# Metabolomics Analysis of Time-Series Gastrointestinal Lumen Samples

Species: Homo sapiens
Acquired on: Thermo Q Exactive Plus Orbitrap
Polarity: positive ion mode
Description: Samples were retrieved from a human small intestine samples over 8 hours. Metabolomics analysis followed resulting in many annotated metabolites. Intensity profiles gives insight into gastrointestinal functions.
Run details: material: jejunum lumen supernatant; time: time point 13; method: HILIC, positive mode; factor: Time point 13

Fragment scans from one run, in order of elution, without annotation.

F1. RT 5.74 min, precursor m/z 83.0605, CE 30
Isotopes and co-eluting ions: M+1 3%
major, 25-100%	83.0605
minor, 0-25%	56.0498

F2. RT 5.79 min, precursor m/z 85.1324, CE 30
major, 25-100%	57.0339	56.0132

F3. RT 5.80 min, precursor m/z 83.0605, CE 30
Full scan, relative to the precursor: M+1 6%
major, 25-100%	83.0606
minor, 0-25%	56.0499

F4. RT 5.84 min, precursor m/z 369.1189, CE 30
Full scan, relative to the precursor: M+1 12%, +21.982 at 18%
major, 25-100%	177.0551
minor, 0-25%	145.0288

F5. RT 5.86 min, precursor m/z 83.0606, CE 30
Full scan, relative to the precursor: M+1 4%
major, 25-100%	83.0605
minor, 0-25%	56.0499

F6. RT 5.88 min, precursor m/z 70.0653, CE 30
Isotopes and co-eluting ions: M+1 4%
major, 25-100%	70.0653
minor, 0-25%	68.0497

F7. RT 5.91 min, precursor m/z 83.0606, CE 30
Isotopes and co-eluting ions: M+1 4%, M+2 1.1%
major, 25-100%	83.0605
minor, 0-25%	56.0499

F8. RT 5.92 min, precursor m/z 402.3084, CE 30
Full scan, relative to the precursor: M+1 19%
major, 25-100%	59.0607

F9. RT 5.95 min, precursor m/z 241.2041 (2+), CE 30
major, 25-100%	58.0655	342.2649	241.2042	123.1171
minor, 0-25%	81.0701	140.1438	84.0810	343.2677

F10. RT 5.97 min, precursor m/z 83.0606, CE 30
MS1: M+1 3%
major, 25-100%	83.0605
minor, 0-25%	56.0499

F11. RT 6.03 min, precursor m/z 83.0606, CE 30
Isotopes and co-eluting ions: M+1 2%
major, 25-100%	83.0605
minor, 0-25%	56.0499

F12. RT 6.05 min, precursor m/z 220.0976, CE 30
major, 25-100%	202.1093	160.0622	220.0981
minor, 0-25%	55.0280	148.0620

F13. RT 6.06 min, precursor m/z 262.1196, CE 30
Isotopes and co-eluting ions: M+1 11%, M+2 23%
major, 25-100%	228.1250	246.1358	204.0883	186.0782
minor, 0-25%	160.0623	220.1194	66.0335	202.1095	66.0379

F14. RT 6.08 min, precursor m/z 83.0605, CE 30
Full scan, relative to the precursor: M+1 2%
major, 25-100%	83.0605
minor, 0-25%	56.0499

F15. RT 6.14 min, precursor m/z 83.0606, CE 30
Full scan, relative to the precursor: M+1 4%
major, 25-100%	83.0605
minor, 0-25%	56.0499

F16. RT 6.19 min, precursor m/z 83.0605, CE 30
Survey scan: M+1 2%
major, 25-100%	83.0606
minor, 0-25%	56.0499

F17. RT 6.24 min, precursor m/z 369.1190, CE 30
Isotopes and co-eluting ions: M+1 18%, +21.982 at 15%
major, 25-100%	177.0551
minor, 0-25%	145.0287

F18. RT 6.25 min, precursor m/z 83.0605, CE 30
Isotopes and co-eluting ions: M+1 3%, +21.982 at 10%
major, 25-100%	83.0606
minor, 0-25%	56.0499

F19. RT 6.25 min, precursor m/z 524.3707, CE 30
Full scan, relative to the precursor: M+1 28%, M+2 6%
major, 25-100%	59.0607

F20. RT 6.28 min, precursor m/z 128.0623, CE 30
major, 25-100%	128.0624
minor, 0-25%	63.8920	121.1289

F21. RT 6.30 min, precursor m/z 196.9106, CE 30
major, 25-100%	155.0855	169.1021	182.1087

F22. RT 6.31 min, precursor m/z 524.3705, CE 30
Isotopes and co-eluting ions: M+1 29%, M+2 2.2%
major, 25-100%	59.0607

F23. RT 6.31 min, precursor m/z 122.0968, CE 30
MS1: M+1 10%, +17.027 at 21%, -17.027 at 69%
major, 25-100%	122.0968
minor, 0-25%	79.0545

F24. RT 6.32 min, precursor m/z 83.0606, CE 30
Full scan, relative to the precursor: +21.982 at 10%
major, 25-100%	83.0606
minor, 0-25%	56.0498

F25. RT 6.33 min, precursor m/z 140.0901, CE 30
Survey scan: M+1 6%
major, 25-100%	140.0901
minor, 0-25%	97.0842	96.0446	113.0792

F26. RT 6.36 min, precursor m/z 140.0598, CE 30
major, 25-100%	97.0842	113.0792
minor, 0-25%	140.0568	95.0683

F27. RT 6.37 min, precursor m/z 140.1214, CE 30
major, 25-100%	97.0842	113.0791
minor, 0-25%	140.1241	95.0685

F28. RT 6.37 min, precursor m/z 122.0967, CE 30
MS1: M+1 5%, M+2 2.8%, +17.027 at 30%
major, 25-100%	122.0967
minor, 0-25%	79.0545

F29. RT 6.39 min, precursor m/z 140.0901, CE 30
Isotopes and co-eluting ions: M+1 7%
major, 25-100%	140.0901
minor, 0-25%	97.0842	113.0793

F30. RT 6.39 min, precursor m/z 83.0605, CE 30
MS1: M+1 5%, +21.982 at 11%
major, 25-100%	83.0606
minor, 0-25%	56.0500

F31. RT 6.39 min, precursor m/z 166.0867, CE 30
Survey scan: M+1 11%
major, 25-100%	166.0867
minor, 0-25%	151.0628

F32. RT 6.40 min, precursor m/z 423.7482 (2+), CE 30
major, 25-100%	120.0811	86.0966	233.1656	110.0716
minor, 0-25%	251.1511	586.3354	132.1023	195.0882	166.0619	473.2519	344.2041	308.1721	455.2392	261.1611

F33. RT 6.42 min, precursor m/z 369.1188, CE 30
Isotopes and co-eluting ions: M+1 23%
major, 25-100%	177.0551
minor, 0-25%	145.0288

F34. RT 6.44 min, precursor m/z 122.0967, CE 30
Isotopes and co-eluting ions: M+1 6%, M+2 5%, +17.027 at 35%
major, 25-100%	122.0967
minor, 0-25%	79.0544

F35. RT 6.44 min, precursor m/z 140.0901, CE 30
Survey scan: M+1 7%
major, 25-100%	140.0901
minor, 0-25%	97.0842	113.0793	96.0443

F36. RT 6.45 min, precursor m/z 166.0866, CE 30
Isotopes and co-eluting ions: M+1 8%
major, 25-100%	166.0867
minor, 0-25%	151.0631

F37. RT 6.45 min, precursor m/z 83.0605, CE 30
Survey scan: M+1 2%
major, 25-100%	83.0606
minor, 0-25%	56.0499

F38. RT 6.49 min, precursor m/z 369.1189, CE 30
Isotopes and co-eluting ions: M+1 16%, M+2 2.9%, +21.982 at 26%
major, 25-100%	177.0551
minor, 0-25%	145.0289

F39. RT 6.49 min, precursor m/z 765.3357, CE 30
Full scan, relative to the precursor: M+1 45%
major, 25-100%	464.2191	589.3036	297.1242
minor, 0-25%	765.3357

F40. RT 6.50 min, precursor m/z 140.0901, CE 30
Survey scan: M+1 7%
major, 25-100%	140.0901
minor, 0-25%	97.0841	96.0446	113.0790

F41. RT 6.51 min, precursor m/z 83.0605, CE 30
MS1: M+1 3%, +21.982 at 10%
major, 25-100%	83.0605
minor, 0-25%	56.0499

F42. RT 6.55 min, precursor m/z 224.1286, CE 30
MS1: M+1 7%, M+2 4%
major, 25-100%	224.1288
minor, 0-25%	134.0965	56.0299	108.0809	56.0331

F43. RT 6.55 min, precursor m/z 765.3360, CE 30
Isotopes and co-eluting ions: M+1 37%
major, 25-100%	589.3034	464.2189	465.2268	765.3357
minor, 0-25%	348.2078	406.2131	346.1920	421.2370	640.2502	392.1979	405.2057	466.2342	641.2606	447.2171

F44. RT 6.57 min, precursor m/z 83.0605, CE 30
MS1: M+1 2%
major, 25-100%	83.0605
minor, 0-25%	56.0498

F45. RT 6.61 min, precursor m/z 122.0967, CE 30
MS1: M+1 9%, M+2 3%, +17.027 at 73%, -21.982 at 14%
major, 25-100%	122.0967
minor, 0-25%	79.0544

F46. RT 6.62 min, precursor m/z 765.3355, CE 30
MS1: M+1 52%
major, 25-100%	464.2191	589.3032	465.2267	765.3367
minor, 0-25%	640.2502	348.2078	641.2600	406.2128	421.2373	346.1920	392.1988	447.2161	405.2067	466.2334

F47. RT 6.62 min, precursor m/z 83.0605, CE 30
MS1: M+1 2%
major, 25-100%	83.0606
minor, 0-25%	56.0498

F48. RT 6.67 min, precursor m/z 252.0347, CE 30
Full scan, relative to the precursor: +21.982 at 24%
major, 25-100%	252.0358
minor, 0-25%	83.0215	207.0129	124.0388	120.9391	56.9434	53.9045	123.0552	235.0706

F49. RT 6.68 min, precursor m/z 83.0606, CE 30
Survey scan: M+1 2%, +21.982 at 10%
major, 25-100%	83.0605
minor, 0-25%	56.0499

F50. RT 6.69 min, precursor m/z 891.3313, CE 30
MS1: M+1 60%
major, 25-100%	583.2564	297.1241
minor, 0-25%	759.2885	715.2994

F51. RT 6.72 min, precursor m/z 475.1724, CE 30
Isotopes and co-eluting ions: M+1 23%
major, 25-100%	299.1398
minor, 0-25%	475.1700	271.1456

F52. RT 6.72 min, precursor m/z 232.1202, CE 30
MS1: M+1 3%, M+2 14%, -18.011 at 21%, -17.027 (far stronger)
major, 25-100%	215.0930	159.0307	158.0275	142.0041	141.0012
minor, 0-25%	188.1077	55.9165	204.1046

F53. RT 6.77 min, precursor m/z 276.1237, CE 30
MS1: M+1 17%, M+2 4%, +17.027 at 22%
major, 25-100%	276.1236
minor, 0-25%	69.0283	69.0319	107.0733	230.1166	167.0816	258.1106

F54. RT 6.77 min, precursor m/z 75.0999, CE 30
major, 25-100%	75.0999
minor, 0-25%	69.0370

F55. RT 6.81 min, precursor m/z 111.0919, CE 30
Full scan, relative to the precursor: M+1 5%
major, 25-100%	111.0919
minor, 0-25%	70.0653

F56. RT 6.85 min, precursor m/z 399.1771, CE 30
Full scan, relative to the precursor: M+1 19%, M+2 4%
major, 25-100%	162.0553

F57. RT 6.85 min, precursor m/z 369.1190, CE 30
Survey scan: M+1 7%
major, 25-100%	177.0551
minor, 0-25%	145.0288

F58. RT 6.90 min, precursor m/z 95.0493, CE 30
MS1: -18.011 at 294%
major, 25-100%	95.0495
minor, 0-25%	67.0546

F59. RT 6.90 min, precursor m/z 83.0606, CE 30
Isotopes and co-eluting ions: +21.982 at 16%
major, 25-100%	83.0605
minor, 0-25%	56.0499

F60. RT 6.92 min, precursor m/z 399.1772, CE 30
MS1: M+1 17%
major, 25-100%	162.0553

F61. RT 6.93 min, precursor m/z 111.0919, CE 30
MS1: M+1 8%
major, 25-100%	111.0919
minor, 0-25%	70.0653

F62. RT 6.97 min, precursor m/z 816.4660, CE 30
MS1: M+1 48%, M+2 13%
major, 25-100%	188.0710	205.0977
minor, 0-25%	414.3011	146.0604	432.3115

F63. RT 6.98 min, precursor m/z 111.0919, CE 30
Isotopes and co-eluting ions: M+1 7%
major, 25-100%	111.0919
minor, 0-25%	70.0653

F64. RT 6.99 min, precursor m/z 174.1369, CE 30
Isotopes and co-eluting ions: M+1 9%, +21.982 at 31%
major, 25-100%	128.1312
minor, 0-25%	127.1251	174.1371

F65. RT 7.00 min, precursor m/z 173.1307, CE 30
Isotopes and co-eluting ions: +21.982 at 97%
major, 25-100%	127.1250
minor, 0-25%	126.1189	173.1305

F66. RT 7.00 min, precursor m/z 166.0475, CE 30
major, 25-100%	120.0811

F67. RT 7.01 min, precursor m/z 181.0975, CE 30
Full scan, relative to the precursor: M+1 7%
major, 25-100%	86.0602
minor, 0-25%	181.0980

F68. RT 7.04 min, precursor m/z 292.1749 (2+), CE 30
major, 25-100%	85.0286	222.6597	60.0811
minor, 0-25%	95.0858	93.0701	81.0701	67.0544	91.0545	88.0395	133.1014	144.1024	105.0701	79.0544	181.6195

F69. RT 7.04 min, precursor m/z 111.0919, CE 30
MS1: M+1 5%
major, 25-100%	111.0919
minor, 0-25%	70.0653

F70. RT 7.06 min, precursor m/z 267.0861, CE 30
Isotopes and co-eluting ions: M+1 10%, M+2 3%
major, 25-100%	267.0866
minor, 0-25%	107.0494	114.8932	157.1264	112.8715

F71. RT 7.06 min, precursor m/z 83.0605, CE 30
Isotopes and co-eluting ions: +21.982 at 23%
major, 25-100%	83.0605
minor, 0-25%	56.0499

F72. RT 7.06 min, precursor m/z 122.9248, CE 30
major, 25-100%	115.8466

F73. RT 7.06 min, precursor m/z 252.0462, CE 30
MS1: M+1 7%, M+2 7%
major, 25-100%	242.3787	204.9810	51.7522

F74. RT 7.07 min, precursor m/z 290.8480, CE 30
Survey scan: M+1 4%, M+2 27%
major, 25-100%	122.9248
minor, 0-25%	206.8864

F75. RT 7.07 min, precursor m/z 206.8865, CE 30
major, 25-100%	122.9248

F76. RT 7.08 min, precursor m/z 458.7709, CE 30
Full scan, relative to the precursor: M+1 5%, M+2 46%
major, 25-100%	122.9248	206.8864
minor, 0-25%	290.8489

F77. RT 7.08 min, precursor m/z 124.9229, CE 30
major, 25-100%	102.2774

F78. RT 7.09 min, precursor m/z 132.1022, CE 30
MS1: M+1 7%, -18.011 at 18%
major, 25-100%	86.0966

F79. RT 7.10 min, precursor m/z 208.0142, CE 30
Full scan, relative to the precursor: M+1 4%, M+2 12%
major, 25-100%	208.0143
minor, 0-25%	149.0600	123.9283	91.9777

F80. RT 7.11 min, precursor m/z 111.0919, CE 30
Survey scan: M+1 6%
major, 25-100%	111.0919
minor, 0-25%	70.0653

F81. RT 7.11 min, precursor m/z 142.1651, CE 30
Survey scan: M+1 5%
major, 25-100%	142.1650	86.0968	96.0528
minor, 0-25%	126.1090

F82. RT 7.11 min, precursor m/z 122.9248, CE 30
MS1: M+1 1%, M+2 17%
major, 25-100%	95.7156	101.1035	53.2426	61.7282

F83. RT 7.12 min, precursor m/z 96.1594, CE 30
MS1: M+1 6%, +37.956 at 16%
major, 25-100%	81.0576	68.0497
minor, 0-25%	53.0028

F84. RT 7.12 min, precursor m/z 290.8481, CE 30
major, 25-100%	122.9248
minor, 0-25%	206.8864

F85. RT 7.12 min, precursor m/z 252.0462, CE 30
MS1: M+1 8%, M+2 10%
major, 25-100%	187.2208	56.8212	110.4666	86.8566	73.5102	108.6372

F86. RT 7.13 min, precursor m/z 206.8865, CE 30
major, 25-100%	122.9248
minor, 0-25%	198.9356

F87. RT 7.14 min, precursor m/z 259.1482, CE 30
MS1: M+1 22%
major, 25-100%	201.6675	201.6487	105.9439	121.8523	137.4416	141.5330

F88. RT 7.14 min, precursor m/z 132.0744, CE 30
major, 25-100%	86.0966

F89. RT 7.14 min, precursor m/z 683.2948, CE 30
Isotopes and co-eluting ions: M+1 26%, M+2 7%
major, 25-100%	683.2948
minor, 0-25%	289.0360	75.9183	388.1040	405.2291	75.9237	170.8150	639.3095	170.8315	433.2241

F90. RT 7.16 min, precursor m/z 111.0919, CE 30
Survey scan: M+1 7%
major, 25-100%	111.0919
minor, 0-25%	70.0653

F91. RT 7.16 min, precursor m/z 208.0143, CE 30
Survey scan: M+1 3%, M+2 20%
major, 25-100%	208.0147	149.0600
minor, 0-25%	201.1312	138.0722	119.0083
